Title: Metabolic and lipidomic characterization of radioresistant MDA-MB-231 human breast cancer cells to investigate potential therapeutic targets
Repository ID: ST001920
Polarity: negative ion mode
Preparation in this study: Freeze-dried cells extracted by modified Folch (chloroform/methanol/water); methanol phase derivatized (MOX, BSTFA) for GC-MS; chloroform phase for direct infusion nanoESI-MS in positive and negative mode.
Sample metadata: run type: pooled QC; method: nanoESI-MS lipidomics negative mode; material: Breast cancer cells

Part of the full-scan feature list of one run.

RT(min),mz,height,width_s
0.42,595.2,6.0e3,7
0.42,560.0,5.1e3,6
0.42,1042.6,3.6e3,3
0.42,833.4,3.5e3,4
0.42,534.4,3.4e3,1
0.42,777.6,3.2e3,5
0.42,759.5,5.6e3,1
0.42,607.7,4.9e3,4
0.42,533.8,3.6e3,6
0.42,635.0,3.4e3,9
0.42,836.0,3.3e3,2
0.42,620.2,2.8e3,2
0.42,750.6,4.4e3,3
0.42,888.6,4.2e3,3
0.42,744.6,2.9e3,5
0.42,746.4,2.8e3,2
0.42,837.4,2.8e3,4
0.42,791.5,2.7e3,3
0.42,534.6,7.1e3,1
0.42,582.7,6.5e3,1
0.42,580.2,4.8e3,6
0.43,612.2,6.5e3,12
0.43,784.0,5.6e3,16
0.43,806.9,3.8e3,1
0.43,1063.0,3.3e3,5
0.43,508.4,3.2e3,2
0.43,744.6,3.2e3,8
0.43,636.2,3.1e3,8
0.43,773.6,3.1e3,3
0.43,721.6,3.0e3,5
0.43,844.5,2.9e3,4
0.43,511.1,5.7e3,9
0.43,758.1,5.1e3,11
0.43,508.8,4.9e3,2
0.43,789.7,4.8e3,2
0.43,632.9,3.8e3,14
0.43,1068.9,3.6e3,4
0.43,540.0,3.5e3,4
0.43,507.0,3.5e3,7
0.43,775.4,3.3e3,3
0.43,560.3,5.1e3,4
0.43,609.6,4.5e3,3
0.43,534.0,4.3e3,12
0.43,558.0,4.1e3,7
0.43,639.9,3.1e3,10
0.43,832.8,3.1e3,4
0.43,606.7,5.6e3,5
0.43,718.6,5.4e3,10
0.43,550.1,5.0e3,6
0.43,836.5,4.8e3,10
0.43,758.4,4.6e3,1
0.43,599.3,3.0e3,2
0.43,560.7,7.1e3,4
0.43,596.3,6.5e3,6
0.43,576.1,4.8e3,12
0.43,831.6,3.5e3,9
0.43,716.6,3.4e3,5
0.43,1030.8,3.4e3,1
0.43,791.4,3.3e3,4
0.43,512.1,3.3e3,7
0.43,865.5,3.2e3,3
0.43,792.5,3.1e3,7
0.44,1064.6,4.3e3,4
0.44,820.5,3.6e3,4
0.44,883.6,3.4e3,6
0.44,748.6,6.4e3,13
0.44,587.8,4.3e3,2
0.44,719.7,4.2e3,3
0.44,576.3,3.9e3,6
0.44,861.5,3.6e3,8
0.44,720.7,3.2e3,1
0.44,746.5,3.1e3,7
0.44,549.5,3.0e3,6
0.44,568.1,6.2e3,8
0.44,617.0,4.8e3,5
0.44,889.6,3.2e3,7
0.44,598.0,3.1e3,10
0.44,1057.6,2.9e3,2
0.44,1060.5,2.9e3,12
0.44,1067.6,3.7e3,4
0.44,626.1,2.9e3,7
0.45,566.4,6.7e3,1
0.45,886.6,6.3e3,5
0.45,789.5,6.1e3,9
0.45,583.5,5.4e3,4
0.45,776.6,3.9e3,6
0.45,817.5,3.0e3,9
0.45,866.5,2.9e3,6
0.45,805.1,2.8e3,2
0.45,588.1,5.4e3,9
0.45,580.1,4.7e3,3
0.45,634.1,3.5e3,8
0.45,631.3,3.4e3,3
0.45,773.9,3.0e3,1
0.45,582.8,7.3e3,3
0.45,539.1,6.9e3,7
0.45,538.2,6.0e3,9
0.45,785.0,5.9e3,7
0.45,1085.3,3.4e3,3
0.45,532.8,3.2e3,3
0.45,592.1,6.3e3,5
0.45,613.0,5.1e3,11
0.45,595.4,5.0e3,2
0.45,819.5,4.2e3,6
0.45,552.4,3.9e3,2
0.45,589.4,3.8e3,4
0.45,816.3,3.5e3,1
0.45,766.5,3.2e3,4
0.45,1013.9,3.0e3,3
0.45,605.3,2.9e3,3
0.45,600.8,2.7e3,4
0.45,805.6,4.6e3,7
0.45,1040.6,4.5e3,3
0.45,819.4,4.1e3,5
0.45,1038.7,3.9e3,5
0.45,626.2,3.5e3,3
0.45,557.5,3.5e3,1
0.45,774.5,3.1e3,11
0.45,844.4,3.0e3,7
0.46,568.4,6.1e3,1
0.46,1065.9,4.5e3,17
0.46,614.0,4.3e3,11
0.46,833.5,3.7e3,11
0.46,1042.7,3.6e3,1
0.46,593.7,6.1e3,1
0.46,552.2,4.7e3,8
0.46,632.1,4.2e3,7
0.46,783.5,3.6e3,8
0.46,551.0,3.6e3,17
0.46,1062.5,3.2e3,2
0.46,567.1,5.6e3,9
0.46,592.1,5.2e3,9
0.46,834.3,4.3e3,5
0.46,615.1,3.9e3,9
0.46,575.8,3.8e3,4
0.46,1040.2,3.5e3,3
0.46,597.0,3.4e3,1
0.46,830.9,2.8e3,2
0.46,747.7,6.4e3,1
0.46,583.7,6.0e3,4
0.46,606.4,4.8e3,6
0.46,567.8,4.6e3,2
0.46,537.8,4.3e3,2
0.46,581.2,3.7e3,7
0.46,749.5,3.5e3,5
0.46,775.5,3.4e3,6
0.46,804.5,2.9e3,6
0.46,590.3,5.5e3,5
0.46,806.5,4.5e3,4
0.46,551.8,3.4e3,4
0.46,1014.5,3.2e3,6
0.46,549.0,3.1e3,15
0.46,1060.2,2.9e3,2
0.46,619.9,2.9e3,2
0.46,1069.0,2.9e3,1
0.46,773.5,2.8e3,4
0.46,862.8,2.7e3,1
0.47,566.3,7.2e3,2
0.47,1086.9,3.1e3,3
0.47,816.4,3.1e3,6
0.47,1036.8,3.0e3,7
0.47,1058.5,2.8e3,9
0.47,818.5,6.2e3,3
0.47,611.4,6.0e3,5
0.47,557.2,5.0e3,3
0.47,538.5,5.0e3,5
0.47,551.1,4.0e3,9
0.47,618.1,3.8e3,11
0.47,1066.6,3.8e3,11
0.47,811.1,3.5e3,10
0.47,748.3,3.5e3,1
0.47,1067.1,4.2e3,8
0.47,864.6,4.0e3,7
0.47,831.4,3.7e3,8
0.47,1012.6,3.5e3,8
0.47,1088.4,3.1e3,6
0.47,569.4,3.1e3,3
0.47,1086.5,3.0e3,6
0.47,1086.4,3.0e3,9
0.47,639.7,2.8e3,2
0.47,538.4,5.7e3,5
0.47,758.1,5.7e3,8
0.47,540.1,4.2e3,5
0.47,845.6,3.3e3,2
0.47,630.2,3.0e3,1
0.47,549.6,2.8e3,2
0.47,580.1,4.4e3,3
0.47,1041.6,3.7e3,6
0.47,811.5,3.6e3,8
0.47,719.7,3.5e3,2
0.47,618.2,3.2e3,4
0.48,558.6,6.5e3,6
0.48,722.6,3.0e3,4
0.48,595.1,6.3e3,5
0.48,596.4,6.3e3,2
0.48,582.3,6.1e3,7
0.48,534.4,5.4e3,4
0.48,600.0,4.1e3,9
0.48,1065.3,3.4e3,6
0.48,887.1,3.3e3,2
0.48,549.2,3.1e3,1
0.48,832.3,4.1e3,10
0.48,819.4,3.6e3,5
0.48,886.2,3.5e3,1
0.48,750.5,3.4e3,5
0.48,1012.6,3.2e3,9
0.48,533.2,3.1e3,9
0.48,1069.3,2.8e3,4
0.48,578.1,6.7e3,7
0.48,863.6,6.3e3,10
0.48,607.4,4.8e3,3
0.48,598.0,3.5e3,7
0.48,1040.8,3.0e3,1
0.48,1012.2,2.9e3,5
0.49,610.6,7.2e3,12
0.49,863.8,4.8e3,1
0.49,1014.6,3.5e3,9
0.49,775.8,3.2e3,2
0.49,533.1,3.1e3,10
0.49,746.6,3.1e3,4
0.49,636.1,2.8e3,4
0.49,576.9,2.8e3,3
0.49,588.2,6.5e3,3
0.49,539.1,6.0e3,7
0.49,718.6,5.9e3,5
0.49,818.3,5.3e3,2
0.49,540.2,4.3e3,8
0.49,811.0,3.2e3,3
0.49,792.4,3.1e3,7
0.49,596.9,2.8e3,2
0.49,615.6,4.5e3,1
0.49,844.4,3.8e3,3
0.49,632.4,3.3e3,11
0.49,1063.4,3.1e3,13
0.49,1013.5,2.9e3,7
0.49,1042.9,2.9e3,5
0.49,512.2,2.8e3,3
0.49,552.1,4.3e3,6
0.49,595.8,4.1e3,5
0.49,591.5,3.3e3,6
0.49,640.1,3.3e3,8
0.49,629.9,2.9e3,5
0.50,608.0,6.0e3,8
0.50,616.5,4.8e3,1
0.50,606.5,4.7e3,5
0.50,597.2,4.6e3,9
0.50,861.6,4.3e3,9
0.50,634.1,3.1e3,6
0.50,749.6,3.1e3,7
0.50,766.3,3.1e3,2
0.50,604.7,2.9e3,2
0.50,611.0,7.0e3,15
0.50,790.2,4.2e3,1
0.50,630.5,3.9e3,24
0.50,837.4,3.3e3,2
0.50,1062.5,3.0e3,8
0.50,625.0,2.7e3,3
0.50,612.1,7.0e3,10
0.50,758.7,4.9e3,9
0.50,812.6,4.0e3,3
0.50,820.4,3.2e3,7
0.50,834.8,2.8e3,1
0.50,608.8,7.2e3,4
0.50,835.6,5.7e3,8
0.50,550.4,4.2e3,2
0.50,577.5,4.2e3,4
0.50,605.1,3.3e3,6
0.50,614.6,3.0e3,2
0.50,811.3,3.0e3,4
0.50,609.5,6.2e3,5
0.50,580.5,4.4e3,6
0.50,556.6,4.0e3,6
0.50,636.1,3.3e3,3
0.50,804.5,3.1e3,5
0.50,600.8,2.7e3,1
0.50,1030.5,2.7e3,2
0.51,761.3,6.9e3,8
0.51,578.1,6.5e3,6
0.51,576.1,4.3e3,3
0.51,591.2,4.0e3,10
0.51,616.0,6.9e3,10
0.51,719.6,5.4e3,3
0.51,609.7,4.8e3,3
0.51,888.7,3.6e3,6
0.51,1062.5,3.5e3,12
0.51,1064.7,3.0e3,2
0.51,757.9,6.5e3,3
0.51,550.1,4.6e3,5
0.51,557.1,4.5e3,4
0.51,810.2,3.9e3,2
0.51,888.6,3.7e3,4
0.51,831.6,3.6e3,7
0.51,509.1,5.9e3,7
0.51,766.5,3.7e3,7
0.51,1037.6,3.4e3,3
0.51,1068.5,3.3e3,6
0.51,634.9,3.0e3,11
0.51,883.6,3.0e3,7
0.52,790.4,6.4e3,8
0.52,511.0,6.1e3,5
0.52,761.4,6.1e3,9
0.52,1039.5,3.9e3,8
0.52,833.9,3.3e3,4
0.52,640.2,3.2e3,1
0.52,619.2,3.2e3,6
0.52,1063.0,3.0e3,6
0.52,581.6,2.8e3,2
0.52,610.8,6.4e3,4
0.52,596.5,6.1e3,1
0.52,810.6,3.9e3,11
0.52,774.2,3.4e3,2
0.52,648.7,2.8e3,1
0.52,807.3,7.0e3,7
0.52,818.4,6.4e3,4
0.52,587.7,5.1e3,1
0.52,834.5,4.3e3,8
0.52,776.5,3.8e3,6
0.52,599.4,3.6e3,7
0.52,626.2,3.3e3,6
0.52,812.8,2.8e3,1
0.52,568.2,6.3e3,3
0.52,784.0,5.0e3,3
0.52,1066.6,4.3e3,7
0.52,580.0,4.2e3,6
0.52,784.5,4.1e3,6
0.52,1065.1,3.7e3,20
0.52,1089.6,3.1e3,2
0.52,510.1,3.1e3,2
0.52,846.4,2.9e3,6
0.52,582.8,6.7e3,1
0.52,576.0,4.6e3,8
0.52,1040.5,4.2e3,5
0.52,764.5,3.4e3,9
0.52,773.6,3.2e3,6
0.53,596.1,6.8e3,8
0.53,805.9,3.4e3,2
0.53,1042.0,3.3e3,10
0.53,617.7,2.9e3,4
0.53,599.1,2.8e3,8
0.53,617.1,5.0e3,8
0.53,791.3,4.2e3,2
0.53,539.6,4.2e3,2
0.53,580.7,3.8e3,6
0.53,1065.8,3.5e3,2
0.53,533.3,3.3e3,5
0.53,1035.7,3.0e3,9
0.53,623.9,2.9e3,19
0.53,601.0,2.9e3,7
0.53,559.6,4.9e3,5
0.53,762.6,3.7e3,6
0.53,1040.9,3.5e3,2
0.53,836.7,3.4e3,2
0.53,1038.2,3.2e3,6
0.53,746.5,2.8e3,3
0.53,806.6,4.7e3,12
0.53,540.3,3.6e3,1
0.53,766.5,3.0e3,5
0.53,617.3,2.8e3,1
0.54,863.8,5.0e3,1
0.54,759.0,4.8e3,7
0.54,762.1,4.2e3,10
0.54,1042.5,3.3e3,12
0.54,693.5,2.9e3,10
0.54,512.1,2.7e3,5
0.54,509.3,6.4e3,2
0.54,818.5,5.6e3,2
0.54,613.9,5.1e3,5
0.54,600.1,4.4e3,8
0.54,1038.4,3.1e3,1
0.54,775.8,3.1e3,3
0.54,640.2,2.8e3,3
0.54,790.4,5.7e3,7
0.54,592.1,5.4e3,7
0.54,835.7,4.9e3,3
0.54,883.6,3.2e3,4
0.54,844.4,3.0e3,6
0.54,889.7,2.8e3,5
0.54,1010.4,3.1e3,2
0.55,590.1,5.4e3,11
0.55,607.3,4.9e3,3
0.55,1041.6,3.2e3,7
0.55,816.3,3.1e3,6
0.55,620.2,2.8e3,4
0.55,1070.8,2.8e3,1
0.55,640.8,2.8e3,7
0.55,775.4,3.6e3,3
0.55,1086.1,3.4e3,14
0.55,1039.1,3.3e3,7
0.55,1063.7,3.3e3,11
0.55,597.4,3.8e3,6
0.55,549.8,3.5e3,2
0.55,510.5,3.3e3,4
0.55,864.8,3.2e3,3
0.55,568.2,7.0e3,2
0.55,784.2,4.8e3,21
0.55,774.6,4.2e3,9
0.55,776.6,3.9e3,6
0.55,508.7,3.3e3,1
0.55,642.1,3.2e3,9
0.55,811.5,2.9e3,8
